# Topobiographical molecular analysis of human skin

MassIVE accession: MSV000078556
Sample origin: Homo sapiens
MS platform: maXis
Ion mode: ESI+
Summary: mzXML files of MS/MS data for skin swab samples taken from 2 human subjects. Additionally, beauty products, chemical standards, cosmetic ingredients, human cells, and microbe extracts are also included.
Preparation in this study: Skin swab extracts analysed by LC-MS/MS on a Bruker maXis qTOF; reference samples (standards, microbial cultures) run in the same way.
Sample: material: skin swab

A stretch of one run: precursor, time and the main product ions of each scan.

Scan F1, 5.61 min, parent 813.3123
top at m/z 105.0657, 183.1043, 251.1785, 513.2384.
high at m/z 117.0716, 121.0654, 142.0747, 145.0955, 172.1035, 218.0274, 231.1295, 275.0791, 337.0982, 410.0375, 535.1774, 734.3014, 809.4026, 811.3394.

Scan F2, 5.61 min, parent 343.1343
top at m/z 105.0316, 163.0739.
high at m/z 164.0747.
mid at m/z 106.0353, 107.0476, 107.0826, 123.1127, 131.0435, 133.0608, 153.1011, 155.1052, 165.0848, 191.1034, 205.1708, 263.2460, 290.2193, 302.6789, 331.1094.

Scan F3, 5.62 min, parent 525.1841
top at m/z 143.1075, 151.1102, 163.0710, 261.1078, 293.2110, 377.1906, 453.3398, 523.2921.
high at m/z 129.0664, 185.1303, 199.1735, 231.1266, 273.1643, 282.1342, 301.0969, 489.3843, 507.3402, 509.3091.

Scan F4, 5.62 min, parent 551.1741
top at m/z 123.0437, 123.0863, 129.0890, 143.0765, 147.0776, 175.0093, 207.1348, 222.1307, 228.1229, 251.1687, 268.1590, 274.1750, 279.0636, 325.0524, 453.2382, 517.3270, 526.9991, 549.3712.

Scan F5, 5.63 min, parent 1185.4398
top at m/z 231.1139, 885.3987, 945.3987, 946.4014, 1065.4513, 1066.4474, 1125.4666, 1181.5414.
high at m/z 92.0633, 133.0998, 157.0999, 209.1303, 443.2455, 563.2889, 705.3105, 1006.4453, 1180.5327, 1182.5413.

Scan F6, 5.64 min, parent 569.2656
top at m/z 337.1019.
high at m/z 107.0888, 133.1000, 151.1114, 152.1090, 227.1199, 229.1902, 267.0890, 273.1667, 283.1203, 283.1721, 288.1031, 341.0817, 395.1270, 509.9734, 514.7618, 517.4311, 567.2214.

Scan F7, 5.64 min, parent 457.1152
top at m/z 177.0897.
high at m/z 105.0315.
mid at m/z 144.0986, 145.1059, 147.0370, 149.0559, 165.1574, 209.0219, 215.1746, 225.0465, 273.1174, 318.6679, 323.6775, 340.3037, 351.2166, 411.1496, 419.3495, 438.1495.

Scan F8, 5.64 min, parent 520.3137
top at m/z 104.1048, 105.0308, 117.0901, 124.9979, 163.0770, 184.0722, 518.3128.
high at m/z 105.1106, 106.0339, 123.0753, 137.0952, 177.0865, 221.1103, 323.1483, 337.0999, 347.1448, 486.2228, 502.3235.

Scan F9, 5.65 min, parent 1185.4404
top at m/z 219.1115, 624.3091, 765.3554, 826.3712, 886.3992, 945.3939, 947.4077, 1005.4301, 1065.4421, 1066.4579, 1180.5557, 1181.5541, 1182.5491.
high at m/z 158.1033, 222.1349, 885.3804, 1125.4767, 1126.1157.

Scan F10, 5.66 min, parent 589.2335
top at m/z 275.1268, 337.1038, 351.1181, 410.3244, 411.3258, 572.3829.
high at m/z 105.0294, 123.0378, 149.0577, 245.1056, 245.1336, 273.1802, 302.8866, 335.2101, 367.0475, 402.7113, 411.2287, 429.3465.

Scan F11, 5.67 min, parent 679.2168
top at m/z 337.1016, 365.1323.
mid at m/z 338.1086, 351.1188, 366.1379, 367.1405.
low at m/z 105.0331, 111.0462, 160.9887, 163.0842, 368.2865, 442.2415, 482.1236, 490.7311, 503.3367, 509.0444, 557.7077, 677.4249.

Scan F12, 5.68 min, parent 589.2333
top at m/z 149.0534, 259.0917, 351.1174, 410.3220, 586.3323, 586.3696.
high at m/z 108.0849, 126.0888, 151.0613, 201.1272, 227.1271, 227.1810, 245.0963, 371.2471, 411.3317, 473.2938, 572.3702, 587.3390.

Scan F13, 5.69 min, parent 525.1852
top at m/z 177.0888, 201.1109, 377.1946.
high at m/z 105.0315, 123.0440, 378.1980.
mid at m/z 111.0483, 154.9444, 178.0930, 191.1350, 202.1133, 273.1685, 375.2171, 401.2137, 445.3162, 505.2433, 506.2493, 523.1880.

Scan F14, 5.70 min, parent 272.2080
top at m/z 90.0530, 183.1741.
high at m/z 95.0838, 109.0978, 123.1155, 177.0880, 180.0689, 184.1787, 201.1102, 219.0914, 254.2101, 259.1044, 270.3161.
mid at m/z 101.0934, 105.0160, 187.0396, 211.0936, 266.1540.

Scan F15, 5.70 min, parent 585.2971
top at m/z 105.0311, 177.0878.
high at m/z 95.0846, 101.0595, 109.0876, 123.0135, 173.0749, 182.0325, 201.1144, 245.1343, 264.1694, 272.2217, 357.2334, 377.1902, 378.1971, 401.2088, 523.2458, 565.3578.

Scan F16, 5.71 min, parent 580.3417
top at m/z 401.2140, 445.2416.
high at m/z 111.0432, 177.0888, 273.1693, 274.1751, 345.2263, 402.2159, 545.3304.
mid at m/z 105.0312, 129.0521, 201.1104, 217.1066, 373.1888, 417.2115, 446.2388, 563.3373, 577.1730.

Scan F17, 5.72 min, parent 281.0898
top at m/z 226.0839, 275.0767.
high at m/z 105.0314, 127.0035, 135.0821, 141.0163, 147.0316, 149.0569, 151.1469, 153.0300, 159.0336, 166.9979, 217.0813, 233.0924, 263.2397.
mid at m/z 82.0665, 144.0461, 279.1489.

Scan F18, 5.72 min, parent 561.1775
top at m/z 294.2018.
high at m/z 105.0313, 365.1232, 445.2639.
mid at m/z 119.0808, 141.0919, 178.9992, 197.0121, 203.0199, 257.0635, 261.1056, 316.1836, 361.0968, 379.1036, 380.1163, 381.2412, 455.2086, 559.3012.

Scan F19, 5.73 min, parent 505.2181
top at m/z 105.0332, 177.0878, 234.0800, 377.1928.
high at m/z 101.0575, 123.0477, 128.0633, 129.0552, 209.1541, 265.1441, 269.2052, 284.1549, 287.1994, 301.2212, 348.1457, 392.2118, 486.3324, 487.2317.

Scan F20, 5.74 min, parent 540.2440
top at m/z 177.0894, 377.1948.
high at m/z 105.0311, 201.1098, 272.2196.
mid at m/z 101.0587, 111.0418, 123.0443, 178.0918, 202.1126, 294.2012, 378.1982, 379.2011, 395.2024, 401.2178, 505.2424, 507.4886, 523.2515.

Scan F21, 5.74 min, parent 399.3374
top at m/z 296.2928.
high at m/z 297.2954.
mid at m/z 105.0324, 316.1886, 347.2562.
low at m/z 109.0959, 135.1145, 201.1076, 249.0277, 250.0956, 279.1270, 293.1807, 298.2952, 303.1291, 326.2259, 333.2695, 343.6902, 397.2340.

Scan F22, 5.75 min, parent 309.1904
top at m/z 193.1207.
mid at m/z 123.0409, 139.0741, 153.0279, 154.0326, 179.0008, 185.0547, 191.0829, 193.1773, 194.1231, 195.1387, 213.1062, 215.1864, 287.1828, 289.1504, 291.1955, 293.2049, 307.1891.

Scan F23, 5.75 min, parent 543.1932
top at m/z 177.0895, 337.1006, 498.4896, 507.4979, 541.2957.
high at m/z 111.0483, 129.9398, 201.1090, 209.0939, 217.1829, 303.1117, 348.1013, 377.2033, 380.1552, 382.0726, 480.9876, 502.6103, 523.3636.

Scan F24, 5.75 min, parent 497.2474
top at m/z 97.0097, 101.0575, 155.1029, 155.1598, 177.0894, 183.1000, 191.1103, 261.0701, 261.1089, 303.0217, 337.1041, 339.1935, 368.1341, 399.7129, 438.3121, 450.2087, 479.3384, 483.3121.

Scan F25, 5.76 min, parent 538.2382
top at m/z 177.0886.
high at m/z 399.2011.
mid at m/z 105.0321, 123.0433, 127.0363, 178.0934, 183.1008, 199.0919, 200.0948, 201.1077, 327.1398, 345.1494, 377.1939, 443.1202, 505.3340, 521.2391, 522.2327, 536.3284.

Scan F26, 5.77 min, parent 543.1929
top at m/z 105.0341, 177.0889, 201.1077, 261.1009, 262.1053, 498.4845, 498.9719, 507.4955.
high at m/z 166.1297, 243.1299, 271.2346, 337.0970, 401.2032, 487.3368, 507.3529, 508.4991, 540.2827, 541.3183.

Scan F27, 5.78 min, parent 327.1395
top at m/z 152.0597.
high at m/z 153.0665, 168.0558, 227.0828, 228.0896, 233.0329.
mid at m/z 141.0662, 142.0581, 169.0570, 175.0087, 187.0261, 197.1628, 202.0734, 213.0624, 215.0221, 226.0725, 249.1091, 285.2776.

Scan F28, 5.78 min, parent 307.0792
top at m/z 163.0723, 263.1970, 291.1920.
high at m/z 105.0308, 128.0587, 153.0898, 164.0750, 241.1217.
mid at m/z 108.0166, 131.0799, 142.0818, 213.1237, 245.1935, 251.0444, 273.1577, 274.1401, 283.0198, 292.1984.

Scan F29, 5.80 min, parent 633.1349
top at m/z 307.0919, 349.0580.
high at m/z 308.0942.
mid at m/z 163.0723, 350.0602.
low at m/z 105.0314, 293.1822, 309.0979, 328.0771, 351.0650, 367.0678.

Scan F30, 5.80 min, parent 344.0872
top at m/z 327.0760.
mid at m/z 152.0597, 328.0791.
low at m/z 105.0318, 153.0663, 163.0736, 168.0550, 215.0233, 228.0895.

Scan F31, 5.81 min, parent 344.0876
top at m/z 327.0764.
high at m/z 328.0792.
mid at m/z 152.0597, 163.0734.
low at m/z 105.0320, 153.0674, 168.0550, 215.0239, 251.0435, 329.0801.

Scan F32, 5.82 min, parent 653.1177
top at m/z 327.0753, 337.1027.
high at m/z 328.0777.
mid at m/z 149.0545, 153.0274, 153.0680, 215.0220, 233.0340, 251.0473, 273.9526, 293.1920, 309.0609, 329.0837, 365.1337.
low at m/z 98.9836, 264.2114, 338.1007, 349.0476.

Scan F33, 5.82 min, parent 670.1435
top at m/z 327.0768.
high at m/z 328.0793.
mid at m/z 153.0675, 215.0227, 233.0333, 251.0453, 349.0578.
low at m/z 152.0601, 228.0908, 229.0986, 329.0791, 344.1040.

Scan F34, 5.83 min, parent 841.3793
top at m/z 201.1105, 402.2175, 423.1933, 495.2534.
high at m/z 129.0476, 202.1170, 273.1650, 369.1450, 441.1994, 442.2141, 496.2509, 569.2513, 570.2573, 746.7073, 769.3651, 791.5407, 802.4399, 837.4628.

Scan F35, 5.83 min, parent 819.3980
top at m/z 201.1104, 601.3168, 801.4274.
high at m/z 111.0414, 129.0524, 273.1665, 401.2133, 473.2690, 802.4324.
mid at m/z 101.0585, 255.1526, 402.2168, 509.5425, 529.2629, 602.3189, 674.3817, 803.4246, 804.4413.

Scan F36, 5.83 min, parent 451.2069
top at m/z 105.0286, 129.0868, 138.1331, 153.1258, 179.1497, 211.0966, 252.9964, 281.1000, 301.2005, 303.2016, 317.1684, 340.0067, 360.2309, 365.1570, 365.2063, 372.7142, 424.9663, 448.0681.

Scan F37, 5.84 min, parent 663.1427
top at m/z 337.1024.
high at m/z 338.1008.
mid at m/z 149.0569, 178.1665, 217.0334, 225.1121, 251.1561, 254.0759, 281.1567, 291.1572, 365.1339, 366.1306, 385.1682, 455.2807, 466.1240, 570.3098, 579.2325, 661.4185.

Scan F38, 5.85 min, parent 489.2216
top at m/z 95.0458, 101.9489, 105.0332, 107.0847, 141.1119, 179.0247, 183.1044, 201.1639, 227.1369, 313.1624, 339.1750, 401.2206.
high at m/z 153.0326, 195.0997, 296.2386, 338.0409, 377.1963, 451.3356.

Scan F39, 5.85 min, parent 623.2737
top at m/z 153.0296, 293.1835.
high at m/z 143.1099, 149.0576, 205.0883, 281.1733, 283.1973, 315.1258, 315.1651, 337.0942, 365.1322, 427.1085, 434.0972, 446.9494, 483.2507, 522.2406, 604.3278, 605.3667.

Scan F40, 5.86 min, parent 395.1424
top at m/z 145.1202, 251.0433.
high at m/z 177.0892.
mid at m/z 101.0962, 146.1235, 152.0585, 156.1047, 195.1169, 201.1068, 202.1208, 252.0456, 273.1713, 274.1796, 277.0580, 300.0386, 339.0948, 377.1948, 393.2542.

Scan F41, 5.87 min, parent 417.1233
top at m/z 322.1518, 401.2169, 415.2312.
high at m/z 95.0826, 111.0440, 122.1045, 145.1141, 163.0765, 185.9942, 227.1227, 236.9816, 245.0713, 247.1236, 273.1370, 276.0758, 316.0080, 317.2037, 371.1612.

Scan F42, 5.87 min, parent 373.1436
top at m/z 105.0311, 111.0408, 127.1178, 131.0832, 139.0482, 149.0556, 155.1498, 172.1046, 219.0744, 231.1235, 235.0726, 268.9833, 315.1652, 330.1586, 371.3604.
high at m/z 159.0370, 212.9580, 270.2728.

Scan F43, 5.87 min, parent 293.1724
top at m/z 153.0293.
mid at m/z 98.9841, 141.1638, 154.0331, 171.0394, 250.0199, 253.2019.
low at m/z 105.0678, 109.0979, 130.0531, 141.0693, 147.1165, 149.0180, 150.9879, 155.0377, 177.0885, 201.1111, 241.1962.

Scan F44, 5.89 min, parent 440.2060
top at m/z 177.0886.
high at m/z 105.0323, 301.1633.
mid at m/z 106.0342, 178.0905, 247.1172.
low at m/z 101.0587, 123.0418, 170.9874, 212.0536, 218.1095, 229.1058, 296.1015, 302.1651, 343.6933, 353.7059, 357.2332, 377.1988.

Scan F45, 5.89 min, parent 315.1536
top at m/z 105.0312, 149.0573.
high at m/z 106.0842.
mid at m/z 129.0505, 150.0599, 151.0636, 155.1051, 162.0954, 167.0698, 175.0132, 177.0846, 245.0712, 255.2294, 296.1425, 297.2418, 299.2166, 313.1549, 313.2663.

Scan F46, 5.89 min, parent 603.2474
top at m/z 261.1058, 365.1323.
high at m/z 105.0307, 153.0281, 163.0742, 293.1783, 315.1587.
mid at m/z 107.0846, 133.0631, 262.1105, 265.1415, 287.0914, 294.1936, 325.6726, 366.1353, 377.1974, 395.1148, 433.1612.

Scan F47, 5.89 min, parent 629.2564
top at m/z 337.1008.
high at m/z 338.1077.
mid at m/z 105.0312, 137.0928, 182.1075, 197.0119, 245.0660, 283.1535, 315.1655, 331.0695, 335.2136, 339.1060, 339.2096, 365.1319, 461.2260, 578.1729, 613.4423, 626.4813.

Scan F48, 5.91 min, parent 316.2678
top at m/z 106.0843, 149.0582.
high at m/z 105.0321, 255.2287.
mid at m/z 106.0362, 107.0406, 150.0639, 163.0815, 167.0675, 175.0088, 212.1839, 295.0247.
low at m/z 164.9785, 185.1140, 220.0340, 266.1668, 295.0862, 314.1621.

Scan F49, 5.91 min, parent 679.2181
top at m/z 337.1020, 365.1328.
high at m/z 338.1075.
mid at m/z 338.2614, 366.1351, 508.2121.
low at m/z 105.0311, 158.1081, 241.1416, 313.0554, 323.1981, 335.1806, 336.1971, 362.1243, 364.9705, 367.1320, 508.7183, 677.3265.

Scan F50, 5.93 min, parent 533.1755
top at m/z 362.1254.
high at m/z 105.0319, 503.1346.
mid at m/z 163.0728, 363.1260, 504.1386, 531.3613.
low at m/z 177.0916, 178.9973, 197.0067, 215.0195, 255.0878, 293.1837, 399.1028, 505.1261, 521.1526, 530.3261, 531.2367.

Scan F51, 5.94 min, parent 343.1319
top at m/z 163.0732.
high at m/z 105.0319.
mid at m/z 164.0758.
low at m/z 106.0358, 327.0758.

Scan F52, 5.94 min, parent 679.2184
top at m/z 337.1023, 365.1330.
high at m/z 338.1051, 366.1357.
mid at m/z 339.1093.
low at m/z 131.0822, 136.0798, 159.1148, 165.1217, 171.0993, 243.1440, 275.0726, 322.1769, 365.1895, 381.2063, 384.1193, 676.4131, 677.4222.

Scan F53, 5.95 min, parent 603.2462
top at m/z 261.1065, 293.1859, 315.1668, 365.1350.
high at m/z 105.0338, 153.0291, 262.1074, 294.1868, 587.2983, 601.3159.
mid at m/z 149.0788, 173.1521, 202.1124, 207.1205, 261.1407, 263.1783, 366.1408, 523.1951.

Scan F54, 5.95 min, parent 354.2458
top at m/z 315.1674.
high at m/z 143.1043.
mid at m/z 107.0806, 153.0290, 159.9586, 163.0588, 175.0055, 177.0877, 186.0024, 215.1046, 242.1393, 243.1368, 256.1082, 293.1770, 312.2539, 316.1697, 317.1684, 318.0045.

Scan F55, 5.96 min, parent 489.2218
top at m/z 473.2705.
high at m/z 124.0765, 201.1080, 474.2730, 475.2832.
mid at m/z 93.0695, 105.0331, 111.0417, 121.1026, 129.0517, 160.9890, 186.9227, 191.1020, 233.0651, 234.0921, 261.1150, 295.1924, 356.1295.

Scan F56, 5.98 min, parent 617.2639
top at m/z 98.9975, 103.0559, 105.0340, 105.0536, 133.0999, 153.1283, 177.0906, 219.1386, 246.1340, 293.1942, 315.1697, 323.1841, 353.6951, 365.1286, 378.1989, 423.2850, 506.2673, 615.2930.

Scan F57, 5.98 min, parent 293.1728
top at m/z 153.0303.
mid at m/z 98.9831, 149.0199, 154.0342, 171.0344, 242.1174, 244.1107.
low at m/z 111.0420, 121.0983, 127.0730, 139.9923, 162.1360, 187.1131, 192.0542, 251.1089, 278.2208, 289.0500, 291.1076.

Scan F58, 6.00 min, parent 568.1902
top at m/z 149.0580, 193.0842, 341.1000.
high at m/z 105.0314.
mid at m/z 150.0621, 194.0885, 342.1022, 385.1233.
low at m/z 106.0330, 151.0613, 195.0927, 565.2899, 566.3223.

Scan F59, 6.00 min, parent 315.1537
top at m/z 149.0578.
high at m/z 105.0307, 150.0612, 177.0882.
mid at m/z 175.0125, 279.2305, 313.1567.
low at m/z 95.0827, 106.0340, 115.0711, 117.0716, 123.0436, 161.0846, 163.0715, 243.2094, 273.0781, 278.2042, 311.0515.

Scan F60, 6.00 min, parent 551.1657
top at m/z 149.0577, 193.0831.
high at m/z 105.0322, 341.1008.
mid at m/z 106.0335, 115.0689, 123.0423, 150.0618, 166.1016, 177.0904, 194.0879, 261.1068, 263.1204, 277.0216, 385.1203, 436.2166, 543.0022.
low at m/z 195.0802.
